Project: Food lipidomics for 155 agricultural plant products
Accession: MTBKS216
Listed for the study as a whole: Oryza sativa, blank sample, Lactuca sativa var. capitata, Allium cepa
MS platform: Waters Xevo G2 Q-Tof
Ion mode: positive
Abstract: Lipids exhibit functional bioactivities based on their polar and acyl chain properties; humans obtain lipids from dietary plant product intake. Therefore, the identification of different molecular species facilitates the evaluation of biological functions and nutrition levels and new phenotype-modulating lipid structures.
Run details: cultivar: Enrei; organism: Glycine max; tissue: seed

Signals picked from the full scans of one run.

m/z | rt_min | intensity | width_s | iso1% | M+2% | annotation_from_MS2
104.108 | 0.25 | 4.9e4 | 5 | 8 | - |
455.073 | 0.25 | 1.6e4 | 5 | 22 | - |
156.043 | 0.25 | 7.1e3 | 4 | - | - |
485.085 | 0.25 | 4.8e3 | 5 | - | - |
138.055 | 0.25 | 4.3e3 | 5 | - | - |
317.115 | 0.25 | 3.8e3 | 4 | - | - |
283.093 | 0.25 | 2.6e3 | 4 | - | - |
118.087 | 0.27 | 3.1e4 | 6 | 6 | - |
130.160 | 0.27 | 5.9e3 | 6 | - | - |
143.082 | 0.27 | 5.9e3 | 5 | - | - |
151.097 | 0.27 | 4.7e3 | 4 | - | - |
293.022 | 0.29 | 7.7e3 | 3 | - | - |
195.124 | 0.29 | 3.3e3 | 10 | - | - |
136.062 | 0.29 | 2.6e3 | 6 | - | - |
157.083 | 0.29 | 2.4e3 | 4 | - | - |
172.134 | 0.31 | 3.7e3 | 5 | - | - |
433.112 | 0.33 | 1.0e4 | 7 | 20 | 5 |
268.103 | 0.33 | 8.6e3 | 6 | - | - |
417.117 | 0.33 | 6.6e3 | 6 | - | - |
197.120 | 0.33 | 2.3e3 | 7 | - | - |
155.107 | 0.33 | 2.3e3 | 10 | - | - |
255.065 | 0.34 | 3.4e4 | 8 | 17 | - |
285.077 | 0.34 | 5.0e3 | 6 | - | - |
171.149 | 0.37 | 5.0e3 | 7 | - | - |
144.983 | 0.37 | 3.5e3 | 57 | - | - |
271.060 | 0.39 | 1.4e4 | 7 | 17 | - |
205.145 | 0.43 | 3.7e3 | 4 | - | - |
228.197 | 0.45 | 6.2e3 | 8 | - | - |
263.081 | 0.52 | 6.1e3 | 7 | - | - |
227.129 | 0.87 | 3.4e3 | 49 | 16 | - |
227.126 | 1.13 | 2.9e3 | 3 | - | - |
267.171 | 1.32 | 3.8e3 | 7 | - | - |
279.159 | 1.33 | 1.4e4 | 7 | 17 | - | C16H23O4+
149.024 | 1.33 | 9.4e3 | 6 | - | - |
205.087 | 1.33 | 4.9e3 | 7 | 12 | - |
211.134 | 1.37 | 2.6e3 | 38 | - | - |
518.322 | 1.39 | 1.2e4 | 5 | 29 | 8 | LPC 18:3, C26H48NO7P [M+H]+
144.983 | 1.47 | 2.3e3 | 26 | - | - |
277.217 | 1.47 | 2.5e3 | 6 | - | - |
295.226 | 1.52 | 3.8e3 | 8 | - | - |
205.086 | 1.56 | 2.4e3 | 21 | - | - |
542.320 | 1.68 | 5.8e3 | 4 | - | - |
520.338 | 1.69 | 1.9e5 | 4 | 29 | 6 | LPC 18:2, C26H50NO7P [M+H]+
478.291 | 1.74 | 1.4e4 | 5 | 24 | - | LPE 18:2, C23H44NO7P [M+H]+
289.238 | 1.79 | 2.5e3 | 3 | - | - |
496.338 | 1.79 | 8.6e3 | 4 | 28 | - |
504.322 | 1.86 | 1.3e4 | 4 | 34 | - |
496.338 | 1.90 | 8.7e4 | 5 | 27 | 5 | LPC 16:0, C24H50NO7P [M+H]+
454.291 | 1.96 | 1.0e4 | 4 | 26 | - | LPE 16:0, C21H44NO7P [M+H]+
522.354 | 2.02 | 4.5e4 | 4 | 29 | 6 | LPC 18:1, C26H52NO7P [M+H]+
183.103 | 2.04 | 2.5e3 | 21 | - | - |
480.306 | 2.08 | 3.5e3 | 3 | 31 | - |
674.437 | 2.09 | 4.4e3 | 6 | - | - |
324.289 | 2.13 | 5.1e3 | 4 | 32 | - |
255.233 | 2.16 | 7.2e3 | 3 | - | - |
588.365 | 2.17 | 9.1e3 | 3 | 33 | - |
566.380 | 2.18 | 4.1e5 | 4 | 31 | 7 |
588.359 | 2.18 | 9.3e3 | 4 | 32 | - |
383.314 | 2.20 | 7.9e3 | 4 | - | - |
512.332 | 2.21 | 7.6e3 | 4 | 32 | - |
650.438 | 2.31 | 2.5e3 | 4 | 37 | - |
170.129 | 2.31 | 2.3e3 | 13 | - | - |
377.265 | 2.33 | 8.0e3 | 3 | - | - |
372.310 | 2.33 | 7.9e3 | 3 | - | - |
263.239 | 2.33 | 2.7e3 | 3 | 23 | - |
263.236 | 2.34 | 3.4e3 | 3 | 18 | - |
355.284 | 2.34 | 6.3e3 | 3 | - | - |
227.128 | 2.39 | 3.5e3 | 76 | - | - |
524.369 | 2.41 | 1.2e4 | 4 | 32 | - | LPC 18:0, C26H54NO7P [M+H]+
256.265 | 2.41 | 2.3e3 | 5 | - | - |
149.932 | 2.47 | 2.3e3 | 80 | - | - |
169.086 | 2.51 | 2.4e3 | 12 | - | - |
357.299 | 2.67 | 2.8e3 | 3 | 22 | - |
814.558 | 2.67 | 2.4e3 | 3 | - | - |
169.087 | 2.72 | 3.1e3 | 36 | - | - |
227.129 | 2.74 | 3.0e3 | 51 | - | - |
228.196 | 2.79 | 4.9e3 | 3 | - | - |
391.283 | 2.79 | 2.3e3 | 9 | - | - |
384.345 | 2.81 | 2.2e3 | 12 | - | - |
188.957 | 2.88 | 2.3e3 | 1 | - | - |
228.196 | 2.92 | 4.6e3 | 4 | - | - |
391.280 | 2.92 | 2.4e3 | 1 | 26 | - |
284.294 | 2.94 | 5.5e3 | 3 | 20 | - |
794.530 | 2.98 | 3.2e3 | 4 | 48 | - |
796.546 | 2.98 | 9.9e3 | 5 | 46 | 25 |
812.540 | 3.00 | 5.4e3 | 5 | 50 | - |
147.932 | 3.06 | 2.4e3 | 90 | - | - |
583.395 | 3.08 | 6.3e3 | 4 | 36 | - |
578.439 | 3.09 | 6.4e3 | 4 | - | - |
798.562 | 3.17 | 2.7e4 | 8 | 49 | - | C44H81NO9P+
796.544 | 3.17 | 2.2e4 | 6 | 50 | - |
814.557 | 3.17 | 1.8e4 | 7 | 47 | 17 |
413.265 | 3.19 | 6.5e3 | 8 | 32 | - |
422.325 | 3.19 | 2.4e3 | 7 | 29 | - |
311.299 | 3.19 | 2.2e3 | 9 | - | - |
391.282 | 3.22 | 1.3e5 | 8 | 27 | 5 |
149.025 | 3.22 | 1.0e4 | 8 | 9 | - |
279.159 | 3.22 | 8.4e3 | 12 | 19 | - |
167.034 | 3.22 | 3.6e3 | 8 | - | - |
429.237 | 3.22 | 3.3e3 | 10 | 18 | - |
